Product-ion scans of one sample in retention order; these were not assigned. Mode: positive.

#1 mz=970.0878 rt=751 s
mass_to_charge = [675.6936,645.9840,644.9934,644.0063,622.0420,488.7697,367.0712,350.0639,350.0301,349.9832,349.0565,348.9435,297.0442]
ab = [3,2,6,37,3,3,6,23,10,3,100,4,2]

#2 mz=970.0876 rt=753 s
mass_to_charge = [851.2651,725.6584,646.0373,645.0140,644.0154,643.9624,494.9574,390.0887,367.0727,351.0680,350.0693,350.0301,349.0592,348.9569,296.9222,216.0675]
ab = [2,2,2,8,22,10,2,2,6,3,15,6,100,2,2,2]

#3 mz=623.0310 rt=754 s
mass_to_charge = [623.0324,559.0151,558.0165,541.0115,540.0069,477.9919,475.9946,457.9835,455.9880,415.9710,413.9724,395.9671,393.9731,373.9690,352.9486,351.9573,333.9516,331.9543,329.9568,301.1392,289.9477,287.9474]
ab = [90,6,35,13,100,41,28,6,21,17,17,6,23,6,6,9,5,14,5,10,9,6]

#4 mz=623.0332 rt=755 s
mass_to_charge = [623.0341,559.0215,558.0176,541.0107,540.0054,478.9886,477.9897,475.9942,457.9802,455.9870,415.9756,413.9766,395.9678,393.9705,351.9593,333.9506,331.9543,311.9447,301.1384,291.9375,289.9426,287.9477]
ab = [95,5,32,11,100,6,40,23,6,19,16,21,5,25,9,5,12,5,7,5,5,5]

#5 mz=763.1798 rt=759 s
mass_to_charge = [763.1806,602.0403,505.0898,429.0892,417.0320,361.0236,360.0316,359.0334,357.0656,344.9752,302.0363,301.0360,300.0661,299.0635,285.0198,284.9983,281.0481,239.0949,227.0257,225.0410,168.0632,167.0566]
ab = [100,7,9,8,12,11,14,14,15,7,9,11,22,19,8,11,13,12,8,7,9,21]

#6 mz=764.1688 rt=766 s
mass_to_charge = [739.9608,601.9893,505.0966,431.0857,362.0196,361.0246,360.9917,360.0120,358.0488,355.0596,345.9712,301.0585,300.0680,299.0607,299.0179,283.0419,246.0202,241.0961,239.1018,225.0367,169.0565,149.0497]
ab = [32,32,30,24,29,43,32,38,26,31,28,100,55,33,24,35,25,30,33,24,29,27]

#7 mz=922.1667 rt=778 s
mass_to_charge = [644.0181,303.1452,302.1420,301.1393]
ab = [3,2,19,100]

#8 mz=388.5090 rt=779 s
mass_to_charge = [350.0716,349.0605,329.0887,328.0761,327.1972,327.0792,233.9721,233.0399,228.1016,221.9551,219.8676,171.0673,153.0658,151.9807,149.0205,108.9622]
ab = [3,28,9,22,4,100,3,9,4,3,3,4,8,3,5,4]

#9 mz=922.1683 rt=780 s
mass_to_charge = [644.0061,303.1467,302.1403,301.1393,301.0664]
ab = [3,4,13,100,2]

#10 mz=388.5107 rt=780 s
mass_to_charge = [350.0629,349.0528,348.9871,329.0891,329.0568,328.0723,327.0781,327.0097,326.9777,301.1362,251.0498,233.0389,233.0066,229.1095,215.0287,149.0217,133.9734]
ab = [3,16,3,4,3,13,100,7,3,6,5,6,3,4,3,5,4]

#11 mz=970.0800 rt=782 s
mass_to_charge = [644.9963,644.0138,643.7966,390.0916,363.8687,350.0637,349.0604,301.1295]
ab = [3,39,3,4,3,18,100,7]

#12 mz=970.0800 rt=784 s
mass_to_charge = [644.9946,644.0084,390.0960,368.0752,367.0675,350.0583,349.0578,348.9812,301.1443]
ab = [7,41,4,4,8,16,100,5,6]

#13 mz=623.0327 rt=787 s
mass_to_charge = [623.0323,558.0158,541.0150,540.0051,478.9915,477.9882,475.9917,457.9796,455.9852,415.9749,413.9816,395.9697,393.9695,353.9549,351.9620,333.9484,331.9525,329.9624,291.9388,289.9427,287.9487,204.9743]
ab = [90,33,12,100,6,36,22,9,21,16,16,5,22,6,8,5,11,6,5,7,5,5]

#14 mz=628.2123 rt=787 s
mass_to_charge = [625.0181,350.0653,349.0616,302.1446,302.0917,301.1405,301.0864]
ab = [3,2,18,19,2,100,7]

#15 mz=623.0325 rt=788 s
mass_to_charge = [623.0333,558.0183,541.0069,540.0054,478.9874,477.9881,475.9932,455.9863,415.9723,413.9767,393.9718,373.9588,353.9557,351.9611,333.9474,331.9541,329.9546,301.1429,290.9283,289.9456,287.9505,269.9371]
ab = [87,32,12,100,5,41,24,19,14,16,23,5,6,10,5,15,5,5,5,8,5,5]

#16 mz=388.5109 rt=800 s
mass_to_charge = [329.0678,328.0761,327.0786,327.0320,326.9864,267.9753,251.0491,234.0459,233.0316,229.1054,175.0132,168.0402,153.0683,152.0651,152.0293,149.0244]
ab = [4,24,100,18,5,4,9,5,27,9,7,3,11,5,4,8]

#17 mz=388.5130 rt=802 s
mass_to_charge = [374.0047,329.0820,328.0805,328.0292,327.0786,325.1479,251.0467,233.0324,229.1046,229.0591,228.0908,179.0623,168.0619,153.0698,152.9809,152.0609,149.0212]
ab = [3,4,16,5,100,4,12,19,5,3,5,4,3,11,3,5,7]

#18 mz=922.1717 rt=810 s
mass_to_charge = [303.1404,302.1421,301.1404]
ab = [3,14,100]

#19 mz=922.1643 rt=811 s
mass_to_charge = [643.9960,303.1480,303.1218,302.1422,301.1398,301.0757]
ab = [6,3,2,21,100,5]

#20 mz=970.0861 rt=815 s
mass_to_charge = [824.9581,644.9935,644.0072,643.9362,621.9962,367.0730,350.0575,350.0008,349.9339,349.0598]
ab = [5,9,42,9,5,6,21,4,4,100]

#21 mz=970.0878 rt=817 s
mass_to_charge = [645.0307,644.9737,644.0148,643.9394,390.0893,390.0519,367.0758,351.0694,350.0565,349.0566,348.9706,301.1387,184.8956]
ab = [3,9,19,8,5,4,6,5,26,100,6,4,4]

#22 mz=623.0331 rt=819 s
mass_to_charge = [623.0350,559.0160,558.0184,541.0103,540.0070,477.9891,475.9937,457.9850,455.9868,415.9740,413.9788,395.9643,393.9691,373.9639,353.9525,352.9460,351.9594,331.9562,329.9583,289.9430,287.9460,269.9396]
ab = [97,5,31,15,100,44,24,6,21,15,15,5,25,5,5,5,11,14,6,7,5,5]

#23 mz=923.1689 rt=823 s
mass_to_charge = [643.9982,303.1539,303.1156,302.1441,302.0482,301.1414,301.0681]
ab = [6,3,3,24,3,100,5]

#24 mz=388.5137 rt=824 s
mass_to_charge = [329.0878,328.0829,327.0770,327.0098,326.9520,260.9151,253.0841,252.0478,252.0157,251.0450,233.0435,229.0995,228.0945,169.0686,153.0735,152.0623,149.0256,102.9291]
ab = [5,23,100,8,5,3,4,3,3,8,17,8,6,3,19,8,6,3]

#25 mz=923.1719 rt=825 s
mass_to_charge = [677.9980,643.9809,622.0387,303.1434,302.1469,301.1395,301.0544]
ab = [2,4,3,5,27,100,5]

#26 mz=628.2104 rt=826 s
mass_to_charge = [626.0391,625.0098,622.0274,350.0596,349.0597,348.9979,319.1624,302.1388,301.1416,301.0247,300.8904,297.0754,206.9812]
ab = [4,4,3,5,22,3,3,20,100,3,4,4,3]

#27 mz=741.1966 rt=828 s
mass_to_charge = [622.0337,432.9174,430.0516,429.0988,415.0421,414.2654,361.0286,360.0240,359.0295,355.0734,344.9725,301.0606,300.0568,299.0591,285.0135,284.0220,281.0518,239.0905,225.0444,169.0560,168.0603,167.0551]
ab = [10,6,6,10,13,6,16,13,32,20,12,8,23,100,12,8,15,38,24,8,7,32]

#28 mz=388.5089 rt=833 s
mass_to_charge = [328.0784,328.0189,327.0764,326.8816,251.0477,235.0385,234.0153,233.0424,233.0033,230.1068,229.0980,228.0957,216.0438,167.0368,153.0717,152.0688,149.0284]
ab = [25,4,100,4,12,3,3,27,7,3,6,7,4,5,10,5,5]

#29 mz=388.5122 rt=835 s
mass_to_charge = [349.0645,329.0677,328.0820,327.0761,326.9858,251.0448,234.0261,233.0405,228.0992,228.0770,225.0467,215.0404,187.0371,161.1294,153.0716,152.0582]
ab = [3,3,29,100,3,9,4,22,5,3,3,4,4,3,8,9]

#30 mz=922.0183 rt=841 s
mass_to_charge = [922.0238,644.0143,643.9691,303.1484,302.1395,302.0927,301.1411]
ab = [34,3,3,3,15,2,100]

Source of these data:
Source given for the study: animalia
MS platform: maXis
Preparation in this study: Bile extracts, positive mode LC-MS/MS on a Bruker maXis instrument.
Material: bile
Method: positive mode LC-MS/MS, maXis
Study: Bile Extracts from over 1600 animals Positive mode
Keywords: Bile Acids, Animals, Bile Salts
